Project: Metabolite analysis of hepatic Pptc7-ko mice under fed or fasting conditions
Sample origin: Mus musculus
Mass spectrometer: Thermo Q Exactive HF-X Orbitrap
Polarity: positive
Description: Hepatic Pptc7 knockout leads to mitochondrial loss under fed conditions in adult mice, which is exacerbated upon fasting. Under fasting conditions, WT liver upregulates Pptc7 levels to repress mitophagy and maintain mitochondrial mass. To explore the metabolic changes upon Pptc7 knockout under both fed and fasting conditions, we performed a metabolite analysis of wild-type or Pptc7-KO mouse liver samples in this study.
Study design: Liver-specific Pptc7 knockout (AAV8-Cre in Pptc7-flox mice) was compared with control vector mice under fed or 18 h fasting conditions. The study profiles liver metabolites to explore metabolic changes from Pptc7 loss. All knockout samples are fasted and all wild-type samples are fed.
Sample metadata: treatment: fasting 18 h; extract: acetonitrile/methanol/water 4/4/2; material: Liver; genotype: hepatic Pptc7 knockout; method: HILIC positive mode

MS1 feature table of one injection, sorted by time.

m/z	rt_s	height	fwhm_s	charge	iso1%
85.0766	1041	4.8e5	11	-	-
104.1074	1044	5.5e5	18	-	-
124.0871	1044	2.8e5	79	-	-
164.0739	1065	1.6e6	20	-	-
102.0554	1067	7.4e5	22	1	5
130.0864	1083	1.3e6	13	1	6
113.1076	1083	2.7e5	68	-	-
116.1073	1083	3.1e5	87	1	8
84.0814	1084	5.2e5	13	-	-
98.0969	1084	3.6e5	11	1	8
139.0577	1103	3.7e5	76	-	-
104.1074	1111	6.7e5	58	-	-
165.0509	1115	1.8e6	323	-	-
96.0449	1116	3.5e5	295	-	-
206.0774	1118	2.3e5	256	-	-
74.0607	1119	3.2e5	39	-	-
123.5944	1120	7.3e5	11	-	-
167.0484	1120	2.8e5	292	-	-
120.0114	1120	2.7e5	461	-	-
128.9536	1120	2.4e5	193	-	-
247.1784	1121	4.7e5	11	-	-
268.1628	1121	2.7e5	11	-	-
132.0769	1125	3.4e5	105	-	-
205.1546	1135	5.6e5	21	-	-
260.1968	1157	2.3e5	19	1	12
144.1020	1164	1.3e6	13	1	7
357.2495	1164	1.2e6	24	-	-
179.1284	1164	9.5e5	26	-	-
72.0815	1164	3.7e5	165	-	-
104.1074	1167	9.4e5	52	-	-
139.0577	1196	3.9e5	87	-	-
175.1441	1201	1.2e6	20	-	-
216.0354	1201	4.0e5	231	-	-
140.0549	1204	2.8e5	380	-	-
139.0614	1204	2.7e5	394	-	-
104.1075	1207	1.1e6	63	-	-
136.0483	1207	3.8e5	66	-	-
369.2496	1208	3.1e5	30	-	-
185.1284	1208	2.4e5	30	-	-
120.0478	1209	2.0e6	446	-	-
123.9409	1219	3.1e5	174	-	-
123.9409	1230	2.8e5	4	-	-
130.0864	1232	2.7e5	37	-	-
104.1075	1234	1.1e6	4	-	-
352.9089	1243	6.2e5	86	1	23
430.8864	1243	5.5e5	194	-	-
508.8639	1243	2.6e5	215	1	33
274.9316	1245	6.6e5	60	-	-
104.1075	1246	1.8e6	16	1	5
140.0682	1246	1.4e6	58	1	5
136.0483	1246	6.7e5	13	1	3
156.0421	1246	5.9e5	56	1	5
202.9692	1246	5.9e5	155	-	-
120.9665	1246	4.2e5	156	-	-
126.0551	1246	2.8e5	174	-	-
268.1039	1249	2.8e5	25	-	-
90.0919	1250	6.1e5	423	-	-
123.9409	1250	3.6e5	43	-	-
301.1409	1252	6.4e5	159	1	18
310.2351	1252	3.9e5	240	-	-
149.0233	1252	2.5e5	119	-	-
74.0971	1253	1.5e6	529	-	-
96.0449	1254	3.9e5	192	-	-
298.1873	1259	5.3e5	32	1	15
413.2661	1261	2.7e5	17	-	-
69.0454	1267	3.8e5	201	-	-
72.0815	1267	2.7e5	55	-	-
120.0810	1269	2.6e5	14	-	-
212.0198	1269	2.6e5	432	-	-
106.0866	1270	3.6e5	5	-	-
288.2895	1271	1.4e6	14	1	17
316.3209	1271	4.5e5	13	1	23
302.3052	1271	4.8e5	14	1	19
130.1591	1271	3.6e5	22	-	-
332.3310	1272	1.6e6	13	-	-
274.2739	1272	1.2e6	16	1	16
313.2847	1273	3.1e5	16	1	18
330.3364	1273	2.3e5	14	-	-
256.2997	1274	5.7e5	12	1	18
244.2635	1274	4.8e5	15	1	16
333.3343	1274	4.2e5	12	1	12
173.0784	1274	4.0e5	439	-	-
258.2791	1274	3.6e5	13	1	18
128.9536	1275	3.8e5	36	-	-
124.0871	1275	3.7e5	24	-	-
230.2478	1276	7.4e5	22	1	15
726.4620	1276	9.0e5	12	1	50
701.4094	1277	1.1e6	14	1	48
100.0874	1277	3.3e5	35	-	-
721.5068	1278	1.5e6	14	1	51
750.5221	1278	6.0e5	13	1	50
120.0810	1279	3.7e5	10	-	-
130.1591	1280	4.6e5	8	-	-
512.5039	1284	3.8e5	19	1	34
130.1591	1296	5.9e5	36	-	-
123.9409	1312	3.9e5	16	-	-
79.9903	1314	3.9e5	15	-	-
351.0013	1317	6.0e5	19	-	-
332.3309	1317	1.6e6	17	1	28
607.3910	1317	4.3e5	64	1	45
